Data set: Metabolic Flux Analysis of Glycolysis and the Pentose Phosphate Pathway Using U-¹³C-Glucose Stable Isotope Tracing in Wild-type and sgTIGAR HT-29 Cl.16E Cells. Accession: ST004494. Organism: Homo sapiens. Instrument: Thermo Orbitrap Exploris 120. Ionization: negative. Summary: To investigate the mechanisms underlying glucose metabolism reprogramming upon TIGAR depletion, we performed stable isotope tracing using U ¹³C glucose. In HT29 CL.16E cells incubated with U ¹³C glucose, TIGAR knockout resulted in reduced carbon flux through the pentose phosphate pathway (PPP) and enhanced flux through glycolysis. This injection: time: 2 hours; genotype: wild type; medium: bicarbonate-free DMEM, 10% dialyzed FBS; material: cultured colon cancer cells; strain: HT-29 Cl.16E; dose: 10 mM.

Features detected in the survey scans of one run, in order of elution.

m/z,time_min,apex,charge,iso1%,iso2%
101.024,3.65,6.7e5,-,-,-
123.048,3.65,5.7e5,-,-,-
119.035,3.65,5.1e5,-,-,-
161.046,3.65,3.6e5,-,-,-
149.055,3.65,1.9e5,-,-,-
90.019,3.65,1.7e5,-,-,-
116.972,3.66,7.4e5,-,-,-
118.970,3.66,2.8e5,-,-,-
221.031,3.66,1.9e5,-,-,-
119.017,3.66,1.9e5,-,-,-
312.927,3.66,4.1e5,-,-,-
500.810,3.66,2.2e5,-,-,-
112.052,3.67,3.3e5,-,-,-
404.830,3.67,3.3e5,-,-,-
598.787,3.67,2.3e5,-,-,-
102.056,3.67,2.0e5,-,-,-
130.087,3.67,9.6e5,1,11,-
116.072,3.67,7.3e5,-,-,-
304.856,3.67,4.7e5,-,-,-
402.833,3.67,3.6e5,-,-,-
410.903,3.67,3.2e5,-,-,-
600.785,3.67,2.9e5,-,-,-
798.736,3.67,1.8e5,-,-,-
564.789,3.67,1.7e5,-,-,-
306.853,3.68,3.6e5,-,-,-
606.859,3.68,2.5e5,-,-,-
704.835,3.68,2.2e5,-,-,-
314.924,3.68,2.2e5,-,-,-
894.715,3.68,2.0e5,1,24,71
412.901,3.68,2.0e5,-,-,-
608.855,3.68,1.9e5,-,-,-
796.739,3.68,2.7e5,-,-,-
794.741,3.68,2.4e5,-,-,-
664.764,3.68,2.2e5,-,-,-
214.949,3.68,2.0e5,-,-,-
892.718,3.68,1.9e5,-,-,-
180.067,3.69,3.3e5,-,-,-
226.012,3.69,1.7e5,-,-,-
860.718,3.69,2.9e5,-,-,-
698.761,3.69,2.5e5,-,-,-
858.720,3.69,2.5e5,-,-,-
802.812,3.69,2.2e5,-,-,-
508.880,3.69,2.1e5,-,-,-
428.875,3.69,1.7e6,-,-,-
662.767,3.69,3.1e5,-,-,-
355.919,3.69,1.7e5,-,-,-
622.831,3.70,1.7e6,1,17,73
818.786,3.70,1.1e6,-,-,-
114.056,3.70,9.5e5,-,-,-
724.804,3.70,4.1e5,1,23,-
430.873,3.70,3.7e5,-,-,-
822.781,3.70,3.6e5,-,-,-
502.808,3.70,2.7e5,-,-,-
919.763,3.70,1.7e5,-,-,-
524.854,3.70,1.8e6,1,15,67
720.808,3.70,1.3e6,1,21,81
230.923,3.70,1.1e6,-,-,-
696.764,3.70,2.8e5,-,-,-
332.896,3.71,4.0e5,-,-,-
1018.735,3.71,1.8e5,-,-,-
918.760,3.71,5.8e5,-,-,-
232.921,3.71,4.8e5,-,-,-
626.827,3.71,3.7e5,-,-,-
920.758,3.71,3.3e5,-,-,-
257.969,3.71,1.7e5,-,-,-
203.087,3.72,1.3e6,-,-,-
310.934,3.72,6.5e5,-,-,-
108.902,3.72,6.2e5,-,-,-
88.040,3.72,4.8e5,-,-,-
1014.739,3.72,3.6e5,1,39,106
819.789,3.72,2.6e5,-,-,-
253.217,3.72,2.2e5,-,-,-
338.929,3.72,2.2e5,-,-,-
632.860,3.72,1.9e5,-,-,-
820.783,3.72,9.9e5,1,20,-
356.941,3.72,6.3e5,-,-,-
552.894,3.72,6.3e5,1,16,-
1040.782,3.72,4.8e5,1,32,49
142.975,3.72,4.5e5,-,-,-
828.854,3.72,3.9e5,1,25,-
82.762,3.72,3.3e5,-,-,-
706.833,3.72,2.5e5,-,-,-
762.741,3.72,2.4e5,-,-,-
133.950,3.72,2.3e5,-,-,-
187.001,3.72,2.2e5,-,-,-
1039.786,3.72,2.1e5,-,-,-
436.906,3.72,2.1e5,-,-,-
139.976,3.72,2.1e5,-,-,-
686.811,3.73,1.3e6,1,20,56
650.872,3.73,1.0e6,1,22,18
748.849,3.73,8.8e5,1,22,-
454.918,3.73,7.9e5,-,-,-
846.826,3.73,7.2e5,1,21,-
71.875,3.73,6.2e5,-,-,-
980.742,3.73,6.0e5,1,27,92
944.803,3.73,4.3e5,-,-,-
528.850,3.73,3.1e5,-,-,-
427.881,3.73,2.9e5,-,-,-
72.098,3.73,2.6e5,-,-,-
527.855,3.73,2.3e5,-,-,-
